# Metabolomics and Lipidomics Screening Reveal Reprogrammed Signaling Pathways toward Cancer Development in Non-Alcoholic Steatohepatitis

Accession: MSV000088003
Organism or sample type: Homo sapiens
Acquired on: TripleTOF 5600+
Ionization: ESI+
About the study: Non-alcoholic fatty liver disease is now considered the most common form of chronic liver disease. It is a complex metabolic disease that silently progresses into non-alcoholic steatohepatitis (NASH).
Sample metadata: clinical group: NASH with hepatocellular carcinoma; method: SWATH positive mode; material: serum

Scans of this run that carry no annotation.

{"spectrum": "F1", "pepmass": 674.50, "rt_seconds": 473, "moz": [445.255,574.291,641.385,641.887,642.397,645.331,646.342,649.360,649.893,650.390,652.359,653.389,656.886,658.372,660.874,663.360,664.368,666.391,667.421,668.397,671.875,672.357], "rel": [341,387,303,409,380,999,352,323,305,306,353,313,224,277,267,510,273,372,286,391,293,281]}

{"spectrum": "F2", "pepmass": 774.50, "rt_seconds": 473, "moz": [445.253,645.329,724.329,724.819,752.311,752.810,753.310,753.812,754.311,755.311,755.817,758.413,763.303,763.803,764.295,765.330,768.849,769.348,769.852,771.286,771.789,772.286], "rel": [84,145,86,78,866,999,563,170,79,160,102,82,241,149,114,90,349,274,145,115,118,76]}

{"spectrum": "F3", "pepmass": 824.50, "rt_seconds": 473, "moz": [445.249,574.293,645.334,646.331,758.412,759.416,759.846,760.345,760.852,761.268,770.834,803.292,804.276,808.835,809.337,809.837,810.340,810.841,818.479,819.826,820.324,820.830], "rel": [57,52,101,33,69,26,62,52,27,30,42,34,26,671,999,461,142,47,54,184,136,73]}

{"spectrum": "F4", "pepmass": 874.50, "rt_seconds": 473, "moz": [808.800,850.796,851.299,851.499,852.516,854.459,857.776,858.287,858.483,858.772,859.295,859.998,860.483,860.689,861.007,861.482,862.478,864.469,865.483,865.768,868.507,869.264], "rel": [313,602,362,311,312,300,625,432,312,362,362,443,999,341,363,707,505,788,618,302,488,355]}

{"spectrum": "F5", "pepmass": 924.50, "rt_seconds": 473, "moz": [901.787,902.491,903.509,905.477,906.467,906.556,906.740,907.560,913.838,914.177,914.522,914.847,915.301,915.534,916.255,919.515,920.485,921.169,921.464,921.537,921.839,922.183], "rel": [433,437,518,930,807,450,452,999,700,824,700,618,463,440,494,441,549,606,469,870,605,441]}

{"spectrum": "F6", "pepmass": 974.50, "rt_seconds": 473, "moz": [919.590,950.556,951.397,952.403,953.419,953.519,953.849,954.185,954.509,954.850,959.547,960.500,960.568,961.527,965.576,966.505,967.530,967.857,968.532,970.540,971.555,972.554], "rel": [118,116,999,478,208,170,427,262,237,112,480,188,196,438,142,141,179,125,188,142,662,414]}

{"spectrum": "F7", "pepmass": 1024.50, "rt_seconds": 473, "moz": [808.831,809.332,809.837,998.113,1002.544,1003.533,1004.498,1005.027,1005.538,1006.553,1007.557,1009.563,1011.376,1011.507,1012.421,1013.568,1016.216,1017.559,1019.560,1020.511,1021.503,1022.517], "rel": [53,46,39,36,41,132,35,34,85,66,51,54,36,55,45,36,39,54,45,999,593,197]}

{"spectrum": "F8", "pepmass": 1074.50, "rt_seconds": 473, "moz": [763.291,809.334,869.338,926.345,1051.822,1054.601,1056.309,1056.607,1057.145,1057.612,1058.468,1058.605,1059.469,1060.613,1060.660,1062.649,1064.463,1064.622,1065.563,1070.576,1070.648,1072.624], "rel": [404,547,631,293,327,458,328,973,328,549,477,734,661,366,459,313,350,591,294,313,999,314]}

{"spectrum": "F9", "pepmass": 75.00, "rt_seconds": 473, "moz": [51.022,53.003,53.039,54.002,55.054,57.033,57.057,58.031,59.050,60.047,60.080,61.036,63.993,65.041,69.044,70.065,72.081,73.064], "rel": [15,101,31,25,56,19,56,33,999,133,13,148,20,48,207,107,111,29]}

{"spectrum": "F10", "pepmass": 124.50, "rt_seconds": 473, "moz": [56.050,58.065,59.049,59.070,65.038,67.051,69.069,70.065,72.081,73.064,77.037,79.053,80.025,84.044,91.052,109.014,114.065,114.090,118.085,119.079,121.029,122.090], "rel": [58,619,246,169,107,43,46,93,82,102,108,88,66,45,112,68,46,59,999,82,47,64]}

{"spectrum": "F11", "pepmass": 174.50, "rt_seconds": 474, "moz": [84.958,95.085,105.067,107.046,117.058,120.081,133.063,135.042,135.097,137.092,139.039,141.956,146.058,149.020,157.096,159.073,161.103,162.112,163.037,169.073,171.106,171.151], "rel": [340,238,200,186,210,267,409,599,250,188,180,207,202,849,269,184,290,999,638,243,245,345]}

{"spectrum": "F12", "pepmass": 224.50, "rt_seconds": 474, "moz": [69.070,93.069,100.076,119.052,133.090,134.061,149.024,159.064,165.056,177.054,177.131,193.127,204.136,205.160,207.169,211.132,216.160,217.161,219.174,220.182,221.181,222.114], "rel": [147,269,459,177,145,209,700,263,387,157,229,154,216,999,147,209,578,222,232,273,179,198]}

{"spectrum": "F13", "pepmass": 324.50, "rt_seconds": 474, "moz": [89.060,111.119,112.894,133.085,177.112,185.096,199.166,217.096,278.105,289.117,290.115,301.138,303.077,303.147,305.148,307.227,311.210,312.158,314.151,316.177,317.122,321.144], "rel": [367,301,279,584,284,406,403,573,315,999,391,659,302,524,623,319,559,389,337,520,621,483]}

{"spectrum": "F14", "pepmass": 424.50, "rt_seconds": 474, "moz": [86.059,89.058,112.894,133.083,177.108,207.030,221.086,295.096,327.213,341.019,369.127,371.231,399.242,403.208,405.161,407.152,409.179,410.122,411.199,415.256,416.258,418.235], "rel": [162,312,134,453,284,168,161,176,137,162,202,254,134,163,147,129,302,165,236,999,275,197]}

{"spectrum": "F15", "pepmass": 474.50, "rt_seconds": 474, "moz": [89.058,131.070,133.085,134.088,175.096,177.112,221.139,265.164,309.190,327.205,341.017,353.221,371.232,415.255,429.090,445.119,453.209,455.242,459.281,460.287,461.288,472.275], "rel": [216,26,418,35,31,250,81,63,38,26,53,28,50,71,35,58,150,99,999,366,105,31]}

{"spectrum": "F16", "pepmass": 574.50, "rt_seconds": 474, "moz": [89.059,133.086,155.070,177.112,261.131,305.159,455.255,499.279,543.305,544.310,545.307,557.264,560.329,561.334,561.812,562.340,563.332,564.340,565.286,566.288,567.302,571.284], "rel": [57,102,49,56,62,65,36,29,665,193,63,57,999,361,33,122,48,31,431,125,49,42]}

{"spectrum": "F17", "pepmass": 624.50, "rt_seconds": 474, "moz": [302.099,355.069,403.159,445.252,574.297,587.323,588.358,603.794,604.297,604.352,604.794,605.346,609.311,610.184,610.352,611.180,611.354,612.178,614.784,615.287,615.783,622.771], "rel": [125,196,119,359,420,238,148,999,696,429,362,268,184,246,430,198,180,145,411,517,123,324]}

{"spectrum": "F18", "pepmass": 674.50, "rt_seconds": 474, "moz": [445.252,641.396,641.892,642.401,645.329,646.332,649.892,650.391,652.370,652.820,653.314,653.392,654.307,655.394,660.872,661.386,665.393,666.380,667.413,668.401,669.382,672.381], "rel": [421,288,418,412,999,360,343,473,355,320,273,338,278,315,345,423,334,590,288,282,276,283]}

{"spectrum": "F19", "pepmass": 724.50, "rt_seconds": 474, "moz": [187.071,242.078,359.119,371.120,389.132,445.255,446.258,543.165,561.182,574.299,575.298,632.307,632.812,645.336,646.337,647.337,685.423,690.229,707.419,708.252,709.265,710.417], "rel": [85,124,84,82,170,431,110,94,154,418,133,84,87,999,349,77,97,145,108,198,101,100]}

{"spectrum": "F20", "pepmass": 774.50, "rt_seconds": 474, "moz": [445.249,574.293,645.335,724.334,752.312,752.816,753.317,753.815,754.320,755.309,755.821,758.417,763.305,763.803,764.312,765.337,768.852,769.355,769.857,771.295,771.788,772.286], "rel": [99,69,135,71,859,999,511,135,67,162,107,142,245,168,125,123,361,308,146,138,92,72]}

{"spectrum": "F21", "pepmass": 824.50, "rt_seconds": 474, "moz": [445.254,574.297,645.331,646.332,758.419,759.846,760.343,770.839,771.341,803.300,804.285,808.495,808.840,809.343,809.839,810.342,810.845,818.479,819.830,820.331,820.831,821.342], "rel": [41,47,89,24,50,52,41,38,26,25,22,24,526,999,300,101,28,41,129,109,57,21]}

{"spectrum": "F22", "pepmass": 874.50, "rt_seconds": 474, "moz": [838.497,843.220,850.484,851.295,852.532,852.795,857.780,858.283,859.270,860.017,860.489,860.996,861.463,861.806,862.295,862.495,863.368,864.462,867.455,868.757,869.352,869.801], "rel": [336,236,346,219,263,246,528,468,407,366,999,222,256,271,281,359,220,691,290,231,257,290]}

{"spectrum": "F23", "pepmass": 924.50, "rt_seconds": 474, "moz": [849.787,901.516,902.004,905.527,906.364,906.518,907.570,908.489,909.487,914.186,914.509,914.849,915.190,915.564,915.815,919.264,919.566,920.546,921.185,921.515,921.848,922.190], "rel": [399,593,423,855,443,975,502,520,520,706,736,428,488,764,395,396,444,967,490,922,999,646]}

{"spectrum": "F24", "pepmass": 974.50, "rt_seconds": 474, "moz": [928.505,950.601,951.411,952.403,953.424,953.527,953.866,954.191,954.502,955.198,957.575,958.543,959.552,960.585,961.510,962.599,965.557,967.528,967.859,971.576,972.190,972.565], "rel": [109,124,999,453,197,136,222,231,137,119,129,116,494,254,159,128,168,263,155,579,111,342]}

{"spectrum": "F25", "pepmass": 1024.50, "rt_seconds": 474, "moz": [733.843,808.842,809.331,1001.548,1002.547,1003.550,1004.561,1005.541,1006.106,1006.561,1007.580,1009.586,1010.468,1011.661,1012.644,1013.350,1013.590,1018.612,1019.560,1020.512,1021.516,1022.518], "rel": [37,69,47,68,26,106,112,127,34,78,48,53,34,37,50,53,37,28,41,999,571,202]}

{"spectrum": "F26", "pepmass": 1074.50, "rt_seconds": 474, "moz": [808.835,809.331,819.799,869.324,1033.170,1034.563,1037.107,1038.833,1054.614,1055.596,1056.431,1056.600,1057.600,1058.520,1059.480,1060.649,1062.522,1063.615,1068.570,1070.590,1071.616,1072.612], "rel": [407,388,318,401,357,318,358,279,282,441,281,972,686,482,708,688,263,282,323,509,999,530]}

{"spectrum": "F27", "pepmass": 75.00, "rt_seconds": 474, "moz": [53.002,53.039,55.054,56.049,58.032,59.051,60.042,60.056,60.080,61.038,65.038,67.055,69.045,70.063,71.071,72.083,73.071], "rel": [109,16,50,50,13,999,13,18,86,204,18,14,125,19,19,52,67]}

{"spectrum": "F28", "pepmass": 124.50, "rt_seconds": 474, "moz": [55.053,57.066,58.065,59.048,59.072,60.048,65.038,69.070,70.063,72.081,73.063,77.040,79.056,81.069,91.054,93.070,107.048,114.065,118.086,121.028,121.083,122.093], "rel": [53,106,703,169,221,53,190,57,90,61,111,74,86,76,127,75,60,62,999,90,82,68]}

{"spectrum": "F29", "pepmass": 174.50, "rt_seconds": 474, "moz": [73.063,77.038,84.957,91.054,93.066,103.046,105.069,115.053,128.061,132.083,133.063,135.043,145.060,149.024,149.113,151.111,155.068,156.084,162.113,163.037,163.122,170.096], "rel": [259,352,251,315,248,367,365,365,256,244,253,659,244,999,368,353,300,432,863,281,318,266]}

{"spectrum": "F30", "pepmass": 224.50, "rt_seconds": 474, "moz": [77.040,79.053,91.053,93.070,100.075,133.102,149.024,159.067,165.052,173.089,179.113,188.074,195.128,205.159,214.095,214.152,215.120,216.161,217.110,217.164,219.178,220.182], "rel": [174,170,258,266,399,169,785,329,329,252,238,189,159,999,209,202,250,723,306,234,181,362]}

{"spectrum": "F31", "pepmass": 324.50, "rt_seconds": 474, "moz": [89.059,98.984,112.893,133.084,174.988,197.926,199.169,217.094,226.084,255.122,273.124,289.114,290.111,293.153,301.140,303.140,304.201,311.205,317.115,317.226,319.126,321.142], "rel": [409,431,405,833,587,464,451,836,433,361,392,999,351,596,697,935,450,564,768,496,366,442]}

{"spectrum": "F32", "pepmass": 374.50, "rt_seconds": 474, "moz": [73.045,133.085,147.064,149.021,177.108,227.121,266.998,267.998,347.198,355.072,356.068,356.216,357.070,360.169,361.150,363.142,365.158,371.105,371.227,372.101,372.181,372.225], "rel": [276,261,292,824,230,254,645,250,329,999,334,241,326,233,298,243,236,460,547,325,247,301]}

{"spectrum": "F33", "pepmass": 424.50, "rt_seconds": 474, "moz": [89.057,112.893,133.083,149.020,177.109,185.113,207.029,221.084,235.147,327.196,341.015,394.236,395.241,399.224,405.259,407.192,409.184,410.125,415.250,416.255,419.174,421.181], "rel": [148,120,480,134,351,140,209,195,162,146,132,155,131,125,151,132,430,139,999,453,135,347]}

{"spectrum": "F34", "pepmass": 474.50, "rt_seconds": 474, "moz": [89.060,133.086,175.098,177.112,178.114,221.138,265.165,309.189,341.018,353.220,371.229,415.253,429.088,445.119,453.208,454.288,455.247,459.280,460.285,461.286,462.286,472.272], "rel": [190,390,39,226,29,74,55,37,46,33,52,53,43,53,119,31,72,999,390,100,29,33]}

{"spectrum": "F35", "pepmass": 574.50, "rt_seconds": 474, "moz": [89.058,133.084,155.069,177.111,261.132,287.148,305.156,349.184,455.251,499.273,543.300,544.303,545.303,560.325,561.332,562.336,564.344,565.283,566.285,567.287,568.298,570.364], "rel": [69,140,83,55,50,36,75,34,44,58,999,315,98,977,440,145,32,680,227,62,33,36]}

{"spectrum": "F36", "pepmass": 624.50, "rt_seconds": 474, "moz": [355.066,431.151,445.249,574.291,587.321,588.368,603.788,604.299,604.794,605.338,606.340,609.305,610.184,610.349,611.186,611.355,612.178,614.779,615.284,616.314,620.358,622.768], "rel": [192,145,273,324,240,185,912,999,267,390,162,204,247,388,183,190,194,415,371,127,126,257]}

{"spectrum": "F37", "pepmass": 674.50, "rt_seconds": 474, "moz": [429.091,445.251,574.292,641.894,642.397,645.328,646.331,649.892,650.393,650.893,652.820,653.380,654.369,655.312,656.377,660.869,661.389,664.384,666.382,667.410,668.377,672.388], "rel": [314,411,413,475,507,999,391,294,603,380,339,347,572,289,412,350,310,444,537,305,451,405]}

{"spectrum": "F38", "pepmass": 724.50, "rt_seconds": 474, "moz": [187.072,242.079,388.233,389.130,445.254,446.254,543.173,561.180,574.299,575.299,632.302,632.807,645.335,646.339,690.243,697.435,707.408,708.246,710.422,711.421,715.365,721.422], "rel": [101,99,84,168,419,102,108,159,416,135,102,84,999,378,118,85,132,261,117,109,82,160]}

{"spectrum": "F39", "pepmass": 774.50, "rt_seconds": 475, "moz": [445.244,574.293,645.330,752.313,752.813,753.315,753.817,755.318,755.819,756.312,758.411,763.304,763.807,764.304,764.811,765.341,766.327,768.851,769.355,769.856,771.286,771.792], "rel": [128,101,219,999,819,550,228,200,166,88,143,320,187,131,102,153,94,488,434,221,202,143]}

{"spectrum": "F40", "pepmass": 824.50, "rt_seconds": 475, "moz": [445.252,574.295,645.333,646.338,758.418,759.850,760.349,760.852,770.841,803.292,808.498,808.840,809.339,809.842,810.344,810.835,818.478,819.492,819.828,820.332,820.827,821.347], "rel": [41,55,88,26,51,53,48,25,27,32,30,618,999,247,102,25,68,25,126,126,63,28]}

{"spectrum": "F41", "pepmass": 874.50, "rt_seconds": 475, "moz": [577.527,744.325,850.794,851.790,854.481,856.229,857.776,858.291,858.801,859.287,860.001,860.506,861.503,863.480,864.478,865.459,865.764,866.280,866.477,868.787,869.275,874.489], "rel": [378,485,545,347,496,420,670,609,522,399,672,822,522,511,999,537,488,349,637,438,400,414]}

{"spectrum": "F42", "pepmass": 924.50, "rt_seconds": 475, "moz": [893.213,901.516,902.510,903.526,905.520,906.523,907.556,909.479,910.535,911.056,911.453,911.735,912.536,913.847,914.194,914.536,916.050,916.528,919.572,921.182,921.525,921.856], "rel": [481,615,777,421,778,844,796,848,422,420,537,452,679,687,539,914,555,520,458,786,999,622]}

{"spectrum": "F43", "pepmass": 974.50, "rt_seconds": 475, "moz": [744.329,919.557,920.568,949.593,950.591,951.409,952.428,953.134,953.418,953.516,953.852,954.195,954.520,959.543,960.574,961.177,961.530,966.469,967.529,968.530,971.570,972.573], "rel": [165,353,228,314,296,886,999,293,214,290,359,367,237,348,277,207,264,162,226,246,525,357]}

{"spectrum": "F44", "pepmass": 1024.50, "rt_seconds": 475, "moz": [809.356,1001.541,1001.606,1002.560,1003.553,1004.549,1004.615,1005.492,1005.574,1006.577,1007.546,1008.423,1011.498,1015.493,1016.635,1017.569,1018.596,1019.579,1020.520,1021.524,1022.521,1022.577], "rel": [47,78,53,81,221,87,68,57,99,80,49,49,46,49,48,76,70,67,999,604,216,40]}

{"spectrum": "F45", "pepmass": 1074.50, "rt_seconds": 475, "moz": [808.840,819.802,820.317,870.331,910.290,1030.611,1040.413,1051.561,1052.471,1052.607,1055.486,1056.596,1057.609,1058.473,1058.608,1060.645,1062.654,1064.552,1066.586,1068.413,1070.616,1071.617], "rel": [280,359,179,199,366,216,230,409,231,219,406,758,583,234,381,571,293,233,190,233,999,558]}

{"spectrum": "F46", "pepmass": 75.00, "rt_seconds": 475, "moz": [51.020,53.000,53.038,55.052,56.050,57.033,58.877,59.049,60.045,60.081,61.035,61.086,65.038,67.052,69.043,70.063,72.046,72.079], "rel": [14,94,33,52,23,42,15,999,151,12,190,15,16,53,256,16,42,21]}

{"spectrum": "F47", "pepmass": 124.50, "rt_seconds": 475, "moz": [55.054,56.048,58.065,59.050,59.072,64.014,65.039,69.070,70.067,72.082,73.064,77.039,79.054,91.056,92.056,107.071,109.011,117.067,118.085,119.090,121.030,122.096], "rel": [105,70,878,248,336,63,367,110,89,116,150,184,80,208,70,79,80,130,999,84,164,66]}

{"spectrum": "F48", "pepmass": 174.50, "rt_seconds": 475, "moz": [65.037,73.066,77.038,79.055,91.051,97.969,105.067,107.047,109.099,110.069,115.051,118.073,120.080,133.067,135.042,142.070,145.068,149.023,153.067,158.098,162.112,163.041], "rel": [329,349,750,429,420,318,319,433,424,348,415,348,364,385,487,396,309,682,369,416,999,370]}

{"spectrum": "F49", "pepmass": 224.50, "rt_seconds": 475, "moz": [69.070,79.053,91.053,93.070,100.076,121.064,130.064,134.061,141.003,149.022,159.064,165.055,177.054,177.127,205.158,207.171,208.141,216.160,217.106,219.172,220.181,222.114], "rel": [220,209,277,222,474,209,256,457,208,992,290,399,260,226,999,186,187,618,206,230,356,209]}

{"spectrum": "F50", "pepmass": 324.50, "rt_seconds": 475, "moz": [89.057,130.069,133.085,197.928,199.168,217.096,243.112,263.156,267.192,283.162,289.116,290.120,301.131,303.134,304.197,305.156,307.256,311.206,313.267,317.116,319.130,321.137], "rel": [250,217,535,259,270,368,446,226,215,271,999,325,357,510,270,410,257,673,258,522,353,343]}

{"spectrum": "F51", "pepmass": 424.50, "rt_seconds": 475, "moz": [86.059,89.059,133.085,147.067,149.023,177.112,207.033,221.085,295.103,341.025,385.098,399.225,405.242,407.161,409.192,412.239,413.261,415.257,416.264,417.131,419.259,421.153], "rel": [111,150,358,129,120,177,133,145,134,127,112,121,115,168,291,257,117,999,247,117,159,201]}

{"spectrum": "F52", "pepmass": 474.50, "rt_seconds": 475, "moz": [89.060,133.086,134.088,147.066,177.111,221.138,265.165,309.188,341.017,371.226,415.253,429.089,445.120,446.122,447.115,453.208,454.282,455.248,459.279,460.281,461.287,462.284], "rel": [199,409,46,32,217,79,52,39,77,55,56,36,67,30,30,100,35,55,999,353,68,47]}

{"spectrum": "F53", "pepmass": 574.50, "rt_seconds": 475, "moz": [89.058,133.085,155.069,177.112,243.122,261.134,287.146,305.158,349.185,455.249,499.269,543.301,544.304,545.304,560.326,561.332,562.334,563.344,565.284,566.288,567.285,570.353], "rel": [69,138,69,64,31,37,36,70,44,36,45,999,385,127,767,390,111,32,694,217,71,37]}

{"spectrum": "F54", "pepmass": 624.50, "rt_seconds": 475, "moz": [355.065,403.159,445.247,574.289,587.323,588.375,601.352,603.791,604.295,604.790,605.342,609.310,610.180,610.349,611.183,611.351,612.183,614.781,615.281,617.337,620.347,622.761], "rel": [199,134,327,358,213,222,129,999,975,343,377,230,318,509,156,196,145,374,482,132,126,315]}

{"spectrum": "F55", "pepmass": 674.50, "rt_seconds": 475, "moz": [445.248,574.298,641.891,642.399,645.333,649.388,649.891,650.396,650.878,653.391,654.356,655.323,656.384,660.385,660.882,663.369,664.361,666.389,667.396,669.381,671.352,672.876], "rel": [347,312,566,712,999,424,430,621,325,407,302,303,297,297,348,478,392,561,523,375,388,420]}

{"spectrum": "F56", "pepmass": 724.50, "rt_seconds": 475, "moz": [187.071,242.078,389.129,445.254,543.175,561.174,574.299,575.301,632.304,645.336,646.339,690.233,697.430,700.451,705.433,705.927,707.408,708.244,708.401,710.415,721.422,722.425], "rel": [108,138,169,431,121,160,577,160,122,999,433,170,134,107,158,108,140,256,105,158,203,109]}

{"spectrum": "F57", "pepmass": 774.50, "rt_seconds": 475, "moz": [645.330,752.314,752.814,753.313,753.454,753.811,754.322,755.320,755.815,756.318,758.408,763.299,763.804,764.304,765.331,766.311,768.853,769.351,769.852,770.355,771.287,771.791], "rel": [167,999,851,550,121,218,139,181,102,97,175,280,258,146,170,82,466,377,156,99,188,115]}

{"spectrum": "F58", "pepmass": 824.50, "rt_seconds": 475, "moz": [445.250,574.297,645.329,646.332,758.412,759.844,760.346,770.837,803.285,804.956,808.496,808.833,809.334,809.837,810.339,810.839,818.477,819.481,819.820,820.324,820.820,821.332], "rel": [82,72,153,50,60,92,77,46,62,46,54,999,883,433,180,49,127,50,239,163,83,49]}

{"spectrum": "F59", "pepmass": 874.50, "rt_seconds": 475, "moz": [850.791,854.423,857.774,858.272,858.445,858.782,859.280,859.465,859.995,860.486,860.993,861.477,862.441,862.523,863.467,864.459,864.545,865.456,868.522,869.275,871.531,874.500], "rel": [245,237,482,270,319,279,304,246,321,797,320,393,246,263,295,999,289,600,272,387,398,264]}

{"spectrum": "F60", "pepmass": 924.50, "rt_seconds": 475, "moz": [808.864,901.521,902.252,902.500,903.526,905.349,906.502,907.515,908.485,908.558,909.497,912.430,913.503,913.850,914.197,914.522,915.526,917.444,918.514,919.614,921.520,921.858], "rel": [497,449,402,618,602,373,435,591,544,746,528,496,374,420,999,859,830,341,453,343,423,565]}
